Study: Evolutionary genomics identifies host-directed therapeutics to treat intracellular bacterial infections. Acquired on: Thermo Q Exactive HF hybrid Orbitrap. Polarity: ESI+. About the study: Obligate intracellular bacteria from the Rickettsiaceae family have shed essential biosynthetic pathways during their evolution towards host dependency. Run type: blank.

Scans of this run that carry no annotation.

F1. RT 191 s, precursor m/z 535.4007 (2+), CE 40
strong, > 30 %: 89.0605 / 133.0864 | medium, 5–30 %: 301.7970 / 177.1120 / 85.1019 / 221.1389 / 87.0448 / 199.1259 / 102.0683 / 591.3655

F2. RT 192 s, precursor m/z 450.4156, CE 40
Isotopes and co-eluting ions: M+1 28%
strong, > 30 %: 88.1129 / 89.0604 / 71.0866 / 138.1581 / 170.7865 / 57.0707

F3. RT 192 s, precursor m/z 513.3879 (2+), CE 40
strong, > 30 %: 89.0605 / 133.0863 | medium, 5–30 %: 301.7952 / 177.1128 / 73.0291 / 71.0864 / 221.1383 / 87.0451 / 85.1022 / 199.1258

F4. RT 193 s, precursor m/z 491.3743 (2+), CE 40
strong, > 30 %: 89.0605 / 133.0862 | medium, 5–30 %: 177.1127 / 73.0293 / 71.0865 / 221.1377 / 199.1259 / 85.1023 / 87.0452 / 301.7852

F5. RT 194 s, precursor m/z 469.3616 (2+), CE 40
strong, > 30 %: 89.0605 / 133.0864 / 71.0864 | medium, 5–30 %: 301.7953 / 177.1119 / 73.0293 / 221.1389 / 85.1020 / 340.2088 / 87.0448

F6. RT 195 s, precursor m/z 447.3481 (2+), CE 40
strong, > 30 %: 89.0607 / 301.7879 / 133.0863 / 177.1128 | medium, 5–30 %: 761.2184 / 71.2389 / 529.1581 / 155.0263 / 65.4947 / 230.0090

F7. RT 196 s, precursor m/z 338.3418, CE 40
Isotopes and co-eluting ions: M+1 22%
strong, > 30 %: 338.3404 / 69.0708 / 83.0864 / 57.0709 / 301.8027 / 55.0552 / 95.0863 / 97.1022 | medium, 5–30 %: 303.3035 / 321.3158

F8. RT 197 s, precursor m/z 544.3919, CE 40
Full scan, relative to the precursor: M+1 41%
strong, > 30 %: 88.1129 | medium, 5–30 %: 301.7848 / 232.9270 / 52.9139

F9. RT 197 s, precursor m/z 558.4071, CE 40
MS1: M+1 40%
strong, > 30 %: 102.1284 | medium, 5–30 %: 60.0818 | weak, ≤ 5 %: 194.0363 / 129.8886

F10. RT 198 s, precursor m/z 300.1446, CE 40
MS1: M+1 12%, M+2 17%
strong, > 30 %: 300.1451 / 106.0658 | medium, 5–30 %: 93.0581 | weak, ≤ 5 %: 282.1349 / 127.0567

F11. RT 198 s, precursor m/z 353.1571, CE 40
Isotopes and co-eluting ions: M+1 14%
strong, > 30 %: 353.1581 | medium, 5–30 %: 80.9487 / 301.7817 / 67.0555 / 347.9194 / 154.1227 | weak, ≤ 5 %: 123.1260 / 61.0250

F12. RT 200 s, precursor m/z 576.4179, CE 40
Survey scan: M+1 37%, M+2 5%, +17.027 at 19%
strong, > 30 %: 88.1129 | medium, 5–30 %: 102.1286 | weak, ≤ 5 %: 108.1778 / 145.3371 / 78.8996 / 82.6630 / 336.6125

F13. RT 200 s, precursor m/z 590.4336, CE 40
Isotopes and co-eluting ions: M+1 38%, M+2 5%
strong, > 30 %: 102.1285 | medium, 5–30 %: 301.7740 | weak, ≤ 5 %: 60.0819 / 119.0258 / 148.1647

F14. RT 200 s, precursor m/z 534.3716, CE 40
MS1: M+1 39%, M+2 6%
strong, > 30 %: 489.3102 / 377.1869 / 265.0619 / 321.1269 / 433.2502 / 57.0709 | medium, 5–30 %: 301.7878 / 458.3802 / 228.0439 / 389.8125

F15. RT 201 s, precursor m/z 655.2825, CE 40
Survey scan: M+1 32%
strong, > 30 %: 299.2591 / 81.0708 / 95.0864 / 301.8022 / 263.2365 / 109.1016 / 60.9788 / 83.9773 / 283.9827 / 59.0611

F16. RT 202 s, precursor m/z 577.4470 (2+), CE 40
strong, > 30 %: 95.0863 / 301.8029 / 88.1124 / 680.6454 / 315.2559 / 620.5649 / 83.0864 / 156.9208

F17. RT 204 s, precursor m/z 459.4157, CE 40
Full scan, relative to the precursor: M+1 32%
strong, > 30 %: 59.0614 / 301.8006 / 87.8718 / 428.4799 / 83.9072 / 144.0132 / 93.0715

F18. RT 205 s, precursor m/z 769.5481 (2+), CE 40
strong, > 30 %: 133.0863 / 177.1130 / 301.7847 | medium, 5–30 %: 459.5641 / 333.6613 / 910.8559 / 120.0613 / 566.9620

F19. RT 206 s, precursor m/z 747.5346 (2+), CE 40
strong, > 30 %: 133.0865 / 301.7794 / 177.1131 / 301.8170 | medium, 5–30 %: 117.0920 / 1272.8256 / 227.3280 / 184.0742 / 486.9612 / 460.1804

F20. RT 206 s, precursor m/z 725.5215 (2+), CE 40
strong, > 30 %: 133.0864 / 177.1121 / 301.7914 | medium, 5–30 %: 221.1384 / 117.0913 / 175.0974 / 174.1080 / 391.7667

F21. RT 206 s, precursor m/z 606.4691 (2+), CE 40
strong, > 30 %: 301.7842 / 104.5005 / 231.5133 / 135.3734 / 225.2610 / 216.4042 / 199.1322 / 285.5824 / 91.2033

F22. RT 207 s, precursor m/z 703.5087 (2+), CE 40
strong, > 30 %: 133.0862 / 301.7874 / 177.1125 | medium, 5–30 %: 221.1389 / 199.1242 / 708.4568 / 206.3895 / 114.3877 / 168.5927 / 523.9998

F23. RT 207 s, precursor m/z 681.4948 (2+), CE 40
strong, > 30 %: 133.0863 / 177.1122 / 221.1392 | medium, 5–30 %: 301.7709 / 117.0916 / 301.8111 / 385.3674 / 341.3397 / 199.1269 / 828.4920

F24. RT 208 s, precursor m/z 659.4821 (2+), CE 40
strong, > 30 %: 133.0863 / 177.1125 | medium, 5–30 %: 221.1393 / 199.1261 / 131.0707 / 229.6524 / 117.0917 / 341.3438 / 102.0686 / 243.1525

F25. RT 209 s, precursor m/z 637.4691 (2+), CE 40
strong, > 30 %: 89.0605 / 133.0862 / 177.1131 | medium, 5–30 %: 221.1409 / 301.7838 / 730.1912 / 184.5665 / 520.4291 / 266.5876 / 139.4690

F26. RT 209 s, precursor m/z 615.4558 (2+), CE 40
strong, > 30 %: 89.0602 / 133.0867 | medium, 5–30 %: 301.7863 / 177.1132 / 87.0453 / 221.1374 / 597.3980 / 323.5540 / 152.8974 / 111.1163

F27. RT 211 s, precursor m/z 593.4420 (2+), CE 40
strong, > 30 %: 89.0605 / 133.0862 | medium, 5–30 %: 177.1126 / 87.0449 / 221.1389 / 85.1019 / 199.1258 / 301.7987 | weak, ≤ 5 %: 102.0686 / 117.0917

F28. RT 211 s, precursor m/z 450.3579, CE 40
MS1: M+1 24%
strong, > 30 %: 60.0817 | medium, 5–30 %: 59.0613 / 301.7897 / 149.0240 | weak, ≤ 5 %: 88.1133 / 215.9818 / 403.4389 / 251.9660 / 94.9654 / 179.9689

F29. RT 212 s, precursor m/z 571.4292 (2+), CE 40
strong, > 30 %: 89.0605 / 133.0862 | medium, 5–30 %: 177.1126 / 87.0449 / 221.1389 / 85.1020 / 301.7722 / 199.1263 / 301.8159 / 117.0921

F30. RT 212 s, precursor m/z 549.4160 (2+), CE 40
strong, > 30 %: 89.0605 / 133.0863 | medium, 5–30 %: 177.1132 / 87.0450 / 85.1021 / 301.7976 / 199.1261 / 221.1397 / 97.1021 / 80.0553
